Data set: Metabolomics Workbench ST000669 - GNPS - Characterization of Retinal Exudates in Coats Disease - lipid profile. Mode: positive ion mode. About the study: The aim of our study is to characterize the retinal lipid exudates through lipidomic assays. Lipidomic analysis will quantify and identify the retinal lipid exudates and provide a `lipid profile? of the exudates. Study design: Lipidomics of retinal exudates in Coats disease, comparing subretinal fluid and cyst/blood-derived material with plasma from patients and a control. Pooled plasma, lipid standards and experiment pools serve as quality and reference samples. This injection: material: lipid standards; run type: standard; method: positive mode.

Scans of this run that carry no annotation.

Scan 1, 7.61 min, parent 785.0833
785.086 (60), 726.512 (33), 725.508 (100), 602.521 (20), 601.516 (67), 580.536 (8), 579.536 (32), 455.251 (6), 146.982 (21)

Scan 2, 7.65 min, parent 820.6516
820.653 (15), 762.598 (100), 184.073 (16)

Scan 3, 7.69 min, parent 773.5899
773.590 (26), 762.596 (100), 725.499 (14), 601.513 (11), 492.336 (6), 184.073 (24)

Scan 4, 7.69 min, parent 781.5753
781.576 (100), 762.584 (3), 741.478 (2), 654.277 (3), 646.445 (3), 579.523 (9), 511.320 (2), 492.344 (21), 492.270 (2), 118.123 (2)

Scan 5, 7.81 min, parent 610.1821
610.181 (100), 490.241 (2), 415.043 (8), 400.990 (12), 355.067 (47), 326.969 (4), 281.054 (11), 266.999 (9), 221.085 (6), 73.050 (3)

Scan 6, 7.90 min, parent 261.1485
220.062 (11), 201.021 (13), 160.035 (12), 160.002 (44), 159.032 (26), 158.993 (20), 139.999 (12), 99.980 (29), 98.976 (100)

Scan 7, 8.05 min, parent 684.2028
684.201 (100), 429.089 (39), 400.985 (3), 359.029 (2), 355.071 (17), 341.018 (24), 281.051 (4), 266.999 (3), 221.084 (7), 207.032 (3)

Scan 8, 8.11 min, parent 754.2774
754.285 (100), 88.113 (67)

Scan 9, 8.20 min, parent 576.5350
576.531 (100), 559.391 (17), 496.412 (6), 447.250 (3), 321.249 (4), 277.210 (6), 233.191 (3), 209.115 (2), 165.087 (3), 133.083 (4)

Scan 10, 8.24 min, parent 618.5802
618.579 (58), 228.268 (7), 88.113 (100)

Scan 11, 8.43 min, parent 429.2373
429.242 (100), 378.782 (2), 368.967 (5), 341.037 (1), 332.994 (6), 332.869 (4), 332.847 (6), 314.848 (6), 309.180 (6), 88.112 (7)

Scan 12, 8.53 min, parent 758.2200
758.219 (100), 503.107 (19), 429.089 (14), 415.037 (8), 355.070 (8), 341.018 (11), 299.061 (3), 281.051 (23), 221.084 (5), 147.065 (2)

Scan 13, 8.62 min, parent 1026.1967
1026.190 (100), 1009.164 (13), 993.132 (37), 905.060 (34), 831.048 (6), 816.991 (14), 742.975 (7), 728.920 (5), 683.006 (4), 221.084 (4)

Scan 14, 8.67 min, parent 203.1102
203.107 (62), 185.091 (14), 167.081 (37), 155.082 (18), 143.054 (88), 143.019 (25), 125.071 (29), 119.019 (16), 101.009 (100), 82.999 (97)

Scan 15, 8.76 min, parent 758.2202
758.221 (100), 503.107 (13), 429.088 (9), 415.036 (6), 355.069 (5), 341.018 (7), 299.061 (2), 281.051 (16), 221.084 (3), 147.065 (2)

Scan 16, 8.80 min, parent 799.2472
799.246 (100), 737.444 (4), 392.287 (17), 391.283 (21), 279.154 (2), 167.036 (2), 150.025 (1), 149.023 (7), 59.063 (10)

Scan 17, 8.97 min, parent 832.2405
832.237 (100), 577.125 (3), 503.106 (6), 429.089 (6), 415.036 (4), 355.070 (34), 341.018 (4), 281.051 (12), 266.999 (2), 221.084 (6)

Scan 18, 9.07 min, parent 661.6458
661.645 (9), 626.611 (100), 360.351 (8), 346.335 (9)

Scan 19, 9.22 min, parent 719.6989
719.690 (100), 641.624 (18), 641.585 (8), 640.635 (8), 640.601 (6), 404.342 (5), 329.154 (4), 184.076 (10), 59.070 (3), 59.062 (21)

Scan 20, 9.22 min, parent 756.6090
756.606 (100), 696.585 (51), 397.296 (3), 355.253 (5), 337.242 (24)

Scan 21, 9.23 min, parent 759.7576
759.758 (97), 699.597 (20), 697.590 (11), 696.610 (7), 696.575 (13), 340.245 (6), 337.243 (11), 102.129 (100), 100.111 (4)

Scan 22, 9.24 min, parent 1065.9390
1065.941 (23), 675.662 (29), 640.629 (78), 391.285 (100), 360.352 (5), 279.160 (7), 167.034 (5), 149.023 (15)

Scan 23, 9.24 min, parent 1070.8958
1070.894 (67), 680.621 (100), 413.267 (100)

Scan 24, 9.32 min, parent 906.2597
906.256 (100), 889.232 (2), 503.106 (3), 429.089 (31), 415.035 (2), 355.070 (21), 341.018 (8), 295.103 (2), 281.051 (7), 221.084 (6)

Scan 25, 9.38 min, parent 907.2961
890.233 (12), 430.090 (92), 429.089 (100), 356.071 (56), 355.071 (80), 342.019 (19), 341.018 (32), 282.052 (14), 281.051 (28), 221.084 (27)

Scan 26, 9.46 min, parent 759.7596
759.761 (61), 730.121 (9), 717.483 (17), 699.576 (6), 699.496 (13), 636.031 (5), 533.911 (8), 355.254 (5), 337.242 (22), 102.128 (100)

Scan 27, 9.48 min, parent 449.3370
449.338 (100), 59.063 (94)

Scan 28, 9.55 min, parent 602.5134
602.513 (94), 585.317 (7), 427.311 (6), 212.116 (51), 88.112 (100)

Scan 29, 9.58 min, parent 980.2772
980.273 (100), 963.247 (3), 503.107 (18), 429.089 (21), 415.036 (4), 355.071 (14), 341.018 (6), 295.103 (3), 281.051 (13), 221.085 (6)

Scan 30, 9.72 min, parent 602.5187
602.513 (100), 537.257 (4), 537.227 (11), 212.118 (40), 88.113 (69)

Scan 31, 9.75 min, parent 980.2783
980.274 (100), 963.726 (3), 963.254 (2), 503.106 (11), 429.087 (13), 415.036 (2), 355.070 (8), 341.017 (4), 281.050 (8), 221.084 (3)

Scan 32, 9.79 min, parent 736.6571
736.661 (100), 719.583 (31), 718.764 (9), 718.581 (12), 701.573 (90), 449.286 (12), 431.289 (17), 195.001 (16), 178.998 (18), 88.113 (38)

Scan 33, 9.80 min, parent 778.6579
778.661 (66), 761.625 (20), 743.619 (100), 725.607 (9), 491.337 (11), 489.324 (5), 473.328 (23), 461.294 (6), 237.043 (8), 221.047 (17)

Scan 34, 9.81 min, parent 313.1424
313.143 (36), 294.927 (4), 294.900 (10), 294.875 (6), 239.073 (6), 216.891 (9), 212.053 (5), 205.091 (19), 149.023 (100), 91.055 (87)

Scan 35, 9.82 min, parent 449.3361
449.339 (84), 59.062 (100)

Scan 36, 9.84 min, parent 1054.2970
1054.293 (100), 1037.269 (4), 577.125 (3), 503.107 (11), 429.089 (13), 415.037 (3), 355.070 (22), 341.018 (4), 281.051 (10), 221.084 (6)

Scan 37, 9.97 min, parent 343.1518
282.984 (5), 241.978 (32), 163.075 (100)

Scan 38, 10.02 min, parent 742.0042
742.006 (100), 706.688 (2), 681.998 (2), 659.934 (13), 577.853 (35)

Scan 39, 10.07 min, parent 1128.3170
1128.311 (100), 1111.289 (5), 577.126 (2), 503.108 (7), 429.089 (18), 355.070 (17), 341.018 (4), 295.103 (3), 281.051 (6), 221.084 (5)

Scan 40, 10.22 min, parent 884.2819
884.286 (100), 613.889 (5), 612.883 (13), 611.880 (16), 610.872 (1), 582.836 (1), 581.836 (11), 580.829 (24), 579.825 (28), 578.813 (2)

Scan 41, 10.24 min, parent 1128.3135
1128.314 (100), 1111.293 (3), 577.128 (1), 503.106 (4), 429.089 (13), 355.069 (12), 341.018 (3), 295.104 (2), 281.050 (4), 221.084 (3)

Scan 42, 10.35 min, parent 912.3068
912.312 (100), 613.892 (4), 612.886 (9), 611.879 (14), 610.872 (7), 609.866 (13), 608.858 (22), 607.852 (24), 606.848 (2)

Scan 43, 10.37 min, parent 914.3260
914.325 (100), 613.889 (9), 612.884 (16), 611.878 (28), 610.872 (37), 609.866 (36), 608.860 (3)

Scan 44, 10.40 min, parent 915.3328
915.328 (100), 614.893 (3), 613.890 (21), 612.884 (51), 611.877 (73), 610.871 (68), 609.865 (8)

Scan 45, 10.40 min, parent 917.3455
917.339 (90), 614.895 (14), 613.888 (77), 612.881 (100), 611.879 (22)

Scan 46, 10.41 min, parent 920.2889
616.899 (6), 615.897 (100), 614.895 (88), 613.891 (38)

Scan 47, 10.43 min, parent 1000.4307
1000.430 (100), 918.273 (4), 614.895 (2), 613.895 (1), 103.130 (1), 102.128 (23), 100.112 (1)

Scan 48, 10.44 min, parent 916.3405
916.331 (100), 614.894 (5), 613.888 (39), 612.882 (74), 611.875 (79), 610.871 (11)

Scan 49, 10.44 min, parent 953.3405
953.333 (100), 916.257 (4), 614.885 (3), 613.918 (3), 613.887 (9), 613.859 (3), 612.879 (24), 611.875 (27), 610.851 (3), 59.062 (6)

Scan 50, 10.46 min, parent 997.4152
997.409 (100), 962.732 (2), 915.250 (5), 672.488 (1), 613.887 (3), 612.874 (7), 611.878 (6), 611.851 (2), 609.867 (1), 102.128 (17)

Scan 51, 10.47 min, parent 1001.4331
1001.437 (100), 998.222 (1), 919.275 (6), 103.133 (1), 102.128 (21)

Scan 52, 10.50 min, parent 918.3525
918.345 (96), 614.897 (22), 613.888 (100), 612.885 (22)

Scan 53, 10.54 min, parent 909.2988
909.299 (100), 612.885 (2), 611.879 (4), 610.873 (6), 609.867 (9), 608.859 (11), 607.853 (12), 606.847 (14), 605.842 (16), 604.836 (12)

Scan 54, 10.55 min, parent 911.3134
911.307 (100), 613.890 (2), 612.885 (6), 611.881 (9), 610.871 (12), 609.865 (16), 608.860 (20), 607.853 (23), 606.847 (18), 605.839 (2)

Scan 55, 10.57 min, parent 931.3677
931.358 (100), 629.910 (4), 628.909 (9), 627.908 (17), 626.901 (16), 625.885 (2), 612.889 (6), 611.880 (6), 610.872 (7), 609.862 (2)

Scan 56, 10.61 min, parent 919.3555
919.349 (100), 615.899 (5), 614.895 (68), 613.891 (40), 612.885 (3)

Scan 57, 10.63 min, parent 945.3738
945.378 (100), 644.944 (4), 643.933 (8), 642.929 (10), 641.925 (11), 640.917 (12), 611.875 (4), 610.875 (6), 609.860 (5), 608.860 (6)

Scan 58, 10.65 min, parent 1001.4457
1001.433 (100), 966.653 (22), 941.520 (14), 938.415 (22), 919.322 (14), 919.295 (64), 879.122 (21), 843.725 (14), 103.129 (12), 102.128 (54)

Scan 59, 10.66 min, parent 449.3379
449.336 (100), 227.175 (5), 102.124 (4), 59.063 (83)

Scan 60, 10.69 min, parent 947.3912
947.388 (100), 645.941 (4), 644.940 (13), 643.935 (17), 642.931 (19), 641.924 (3), 612.895 (3), 612.869 (3), 611.879 (9), 610.875 (8)
